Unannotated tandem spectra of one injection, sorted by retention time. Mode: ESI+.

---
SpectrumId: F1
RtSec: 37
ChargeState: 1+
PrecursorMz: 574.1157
mzs: [574.1182,412.0723,365.1136,202.0475,319.1410,409.0795,281.1528,460.5553,394.0588,412.0241,485.5092,166.0511,564.3578,265.7879]
intensities: [100,33,29,23,12,10,10,7,7,6,6,6,6,6]

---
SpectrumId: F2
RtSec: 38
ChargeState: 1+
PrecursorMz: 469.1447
mzs: [259.0423,138.0549,152.0710,208.0608,166.0501,258.0760,260.0500,203.0728,139.0408,276.0899,230.0836,317.0795,259.0171,259.1171]
intensities: [100,21,16,13,13,13,8,6,6,6,5,5,4,3]

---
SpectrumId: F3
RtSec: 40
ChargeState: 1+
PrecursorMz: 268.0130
mzs: [263.0072,244.9966,173.0121,219.0177,180.0113,130.9818,186.9912,201.0070,155.0016,164.0166,205.0018,136.0619,116.9662,237.0281]
intensities: [100,74,73,66,61,55,45,42,38,29,28,20,19,18]

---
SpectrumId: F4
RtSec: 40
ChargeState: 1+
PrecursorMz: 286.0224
mzs: [263.0072,244.9967,219.0177,173.0122,201.0070,186.9913,155.0016,205.0020,164.0342,264.0108,237.0283,158.9965,130.9820,182.9964]
intensities: [100,62,36,29,24,20,15,10,10,10,9,9,9,9]

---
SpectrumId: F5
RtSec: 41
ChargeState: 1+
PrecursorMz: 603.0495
mzs: [263.0072,244.9967,219.0176,201.0070,415.0185,281.1490,186.9917,175.0280,173.0124,237.0282,264.0116,155.0012,371.0292,226.9900]
intensities: [100,71,70,44,36,30,15,14,13,12,9,9,8,8]

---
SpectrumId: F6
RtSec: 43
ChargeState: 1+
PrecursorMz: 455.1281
mzs: [166.0500,138.0549,208.0606,152.0709,317.0768,258.0763,139.0390,332.0757,263.0912,291.0906,276.0859,203.0700,314.0641,110.0611]
intensities: [100,96,92,58,37,35,31,29,29,27,25,25,24,21]

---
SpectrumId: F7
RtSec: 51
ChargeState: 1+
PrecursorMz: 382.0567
mzs: [185.0420,231.0470,263.0908,203.0551,138.0566,139.0406,291.0865,166.0519,203.0719,110.0612,186.0477,264.0972,259.0614,323.0911]
intensities: [100,40,25,21,20,17,16,9,7,7,7,6,6,4]

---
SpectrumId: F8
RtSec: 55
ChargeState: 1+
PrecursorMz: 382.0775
mzs: [185.0420,231.0475,382.0766,203.0553,263.0924,138.0549,139.0404,84.0453,291.0906,203.0701,323.0925,147.0307,140.0701,166.0519]
intensities: [100,39,32,28,19,18,15,14,13,7,6,5,5,5]

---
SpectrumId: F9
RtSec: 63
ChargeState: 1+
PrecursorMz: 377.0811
mzs: [180.0292,377.0837,215.0530,249.0606,163.0389,233.0276,181.0351,147.0442,198.0428,185.0240,85.0292,84.9604,169.0280,140.0706]
intensities: [100,31,23,21,18,15,12,12,12,11,7,4,3,3]

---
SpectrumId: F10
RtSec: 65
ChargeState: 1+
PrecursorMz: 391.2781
mzs: [149.0234,194.0450,245.0954,117.0369,166.0522,150.0267,167.0362,162.0220,271.2122,212.0553,160.0793,112.1120,279.0802,179.0510]
intensities: [100,24,23,13,9,9,9,7,7,6,5,5,5,4]

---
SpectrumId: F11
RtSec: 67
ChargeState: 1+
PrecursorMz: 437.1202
mzs: [166.0499,138.0550,163.0392,258.0797,110.0612,139.0408,203.0732,167.0559,149.0252,152.0719,208.0625,274.0815,175.0766,230.0836]
intensities: [100,55,21,16,13,13,12,11,11,6,6,6,5,5]

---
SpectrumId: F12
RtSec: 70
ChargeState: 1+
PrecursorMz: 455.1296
mzs: [138.0549,294.0946,166.0500,140.0710,110.0612,196.0627,139.0403,304.0852,208.0631,286.0745,332.0799,157.0509,178.0513,203.0726]
intensities: [100,71,63,22,21,20,9,8,8,8,8,7,6,6]

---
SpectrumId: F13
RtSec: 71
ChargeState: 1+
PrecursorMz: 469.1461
mzs: [140.0682,138.0550,166.0499,258.0757,208.0606,290.1016,141.0718,203.0703,230.0811,152.0707,110.0600,346.0924,314.0706,259.0850]
intensities: [100,30,15,13,8,6,6,6,5,5,5,4,4,3]

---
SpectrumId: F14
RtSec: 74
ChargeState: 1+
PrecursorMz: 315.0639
mzs: [226.0170,124.0393,109.0523,180.0296,252.0179,170.0275,84.9606,153.0021,227.0233,285.0529,152.0355,232.9319,208.0094,169.0212]
intensities: [100,18,18,17,16,16,12,10,10,9,9,8,8,7]

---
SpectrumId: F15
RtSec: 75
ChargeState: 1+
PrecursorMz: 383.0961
mzs: [323.0871,185.0448,221.0458,338.0869,324.0919,138.0566,136.0637,204.1040,140.0699,220.0634,261.0893,186.0474,110.0613,222.0466]
intensities: [100,74,30,28,20,18,14,6,5,5,5,4,4,4]

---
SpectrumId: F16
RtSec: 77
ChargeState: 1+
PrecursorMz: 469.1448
mzs: [138.0549,166.0524,208.0606,140.0683,258.0762,152.0709,203.0708,196.0631,317.0826,332.0820,230.0850,110.0611,271.0746,140.0355]
intensities: [100,69,52,50,39,36,31,23,23,20,20,20,19,18]

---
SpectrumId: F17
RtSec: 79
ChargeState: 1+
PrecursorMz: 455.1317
mzs: [138.0550,166.0499,110.0612,196.0638,139.0401,276.0914,152.0721,208.0629,304.0837,332.0817,258.0775,96.0455,203.0728,140.0712]
intensities: [100,67,22,19,11,8,8,8,8,7,7,6,5,5]

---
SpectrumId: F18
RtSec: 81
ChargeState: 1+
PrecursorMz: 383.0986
mzs: [323.0872,185.0421,221.0421,338.0868,324.0899,138.0553,351.0893,339.0920,261.0914,186.0479,295.0972,323.0510,150.0574,279.1015]
intensities: [100,54,25,24,19,11,6,6,5,5,5,4,4,3]

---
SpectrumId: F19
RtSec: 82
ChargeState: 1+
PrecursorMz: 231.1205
mzs: [231.1204,84.9607,176.9385,164.0365,204.9363,208.9579,158.9298,222.9470,85.0294,174.1298,98.9763,86.0974,186.1151,177.0087]
intensities: [100,15,9,7,7,7,7,5,5,4,3,2,2,2]

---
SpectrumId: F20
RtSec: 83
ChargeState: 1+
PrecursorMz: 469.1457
mzs: [138.0550,166.0501,258.0756,290.1022,208.0607,230.0846,152.0705,110.0599,196.0603,276.0867,387.0888,259.0850,203.0733,331.0974]
intensities: [100,72,44,29,24,22,21,20,17,14,12,12,11,11]

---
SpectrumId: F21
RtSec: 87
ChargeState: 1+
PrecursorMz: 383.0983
mzs: [323.0875,223.0292,185.0422,221.0422,138.0567,324.0967,338.0923,225.0309,221.0169,140.0692,263.0041,166.0518,144.0822,220.0616]
intensities: [100,57,50,24,21,20,19,17,8,7,7,6,6,6]

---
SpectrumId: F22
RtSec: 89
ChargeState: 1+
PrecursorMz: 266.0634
mzs: [204.1020,120.0808,147.0441,266.0637,179.0319,205.1084,84.9604,155.1199,136.0632,209.0992,220.9095,121.0294,148.0488,194.0471]
intensities: [100,82,55,31,19,15,15,12,12,12,11,10,6,5]

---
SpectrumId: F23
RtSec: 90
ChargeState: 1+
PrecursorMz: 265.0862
mzs: [120.0808,204.1020,265.0853,147.0440,179.0316,209.0964,121.0296,135.0433,220.9099,178.0798,237.0942,121.0856,166.0511,202.0795]
intensities: [100,65,49,38,21,17,12,8,8,8,7,7,6,4]

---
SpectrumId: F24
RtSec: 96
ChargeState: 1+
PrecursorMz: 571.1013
mzs: [312.0497,330.0665,201.0216,219.0288,255.0325,268.0648,313.0563,211.0422,222.0572,286.0743,201.0039,219.0136,471.1432,229.0524]
intensities: [100,26,23,23,19,14,7,6,6,6,6,4,4,4]

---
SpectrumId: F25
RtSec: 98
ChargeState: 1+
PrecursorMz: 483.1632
mzs: [138.0550,166.0500,196.0607,238.0717,258.0756,224.0552,290.1016,102.0924,271.0752,405.0998,208.0635,387.0892,152.0727,327.0665]
intensities: [100,90,82,51,44,34,30,28,25,24,22,21,21,21]

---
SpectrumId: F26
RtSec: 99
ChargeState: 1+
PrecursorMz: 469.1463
mzs: [138.0550,166.0499,140.0682,258.0759,141.0717,110.0614,166.0885,230.0848,120.0823,469.1407,139.0605,290.1068,223.1120,203.0726]
intensities: [100,54,50,29,19,17,15,13,12,12,12,12,10,9]

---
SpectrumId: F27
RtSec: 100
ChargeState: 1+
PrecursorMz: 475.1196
mzs: [201.0216,475.1192,210.0221,297.0538,457.1099,209.0299,347.0973,130.0514,244.0674,295.0619,140.0705,339.0744,173.0281,177.0332]
intensities: [100,65,24,13,12,8,8,8,7,7,7,7,6,4]

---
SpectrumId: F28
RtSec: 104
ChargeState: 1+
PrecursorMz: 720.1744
mzs: [366.0797,163.0390,367.0831,377.0847,185.0422,378.0880,186.0189,231.0475,164.0444]
intensities: [100,24,17,16,9,3,3,3,2]

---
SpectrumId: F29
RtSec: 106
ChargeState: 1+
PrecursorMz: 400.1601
mzs: [163.0391,202.1074,164.0425,123.1169,145.0495,145.0285,177.0548,135.0442,196.0603,171.0292,157.0131,140.0707,176.0705]
intensities: [100,30,10,7,5,5,5,3,2,2,2,2,2]

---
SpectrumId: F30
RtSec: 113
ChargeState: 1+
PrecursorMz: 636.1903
mzs: [411.1332,412.1370,147.0459,413.1379,411.1828,203.0540,248.0555,505.2955,303.0534,334.7060,166.0512,462.2423]
intensities: [100,23,11,8,8,6,5,3,3,2,2,2]

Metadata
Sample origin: Zea mays
Mass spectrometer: Q-Exactive
Study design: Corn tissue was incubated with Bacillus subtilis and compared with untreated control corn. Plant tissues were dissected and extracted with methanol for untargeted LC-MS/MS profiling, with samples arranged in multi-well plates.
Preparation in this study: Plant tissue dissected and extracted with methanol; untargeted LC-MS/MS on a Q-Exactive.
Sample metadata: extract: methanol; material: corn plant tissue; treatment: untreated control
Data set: Corn-Bacillus Interaction V
MassIVE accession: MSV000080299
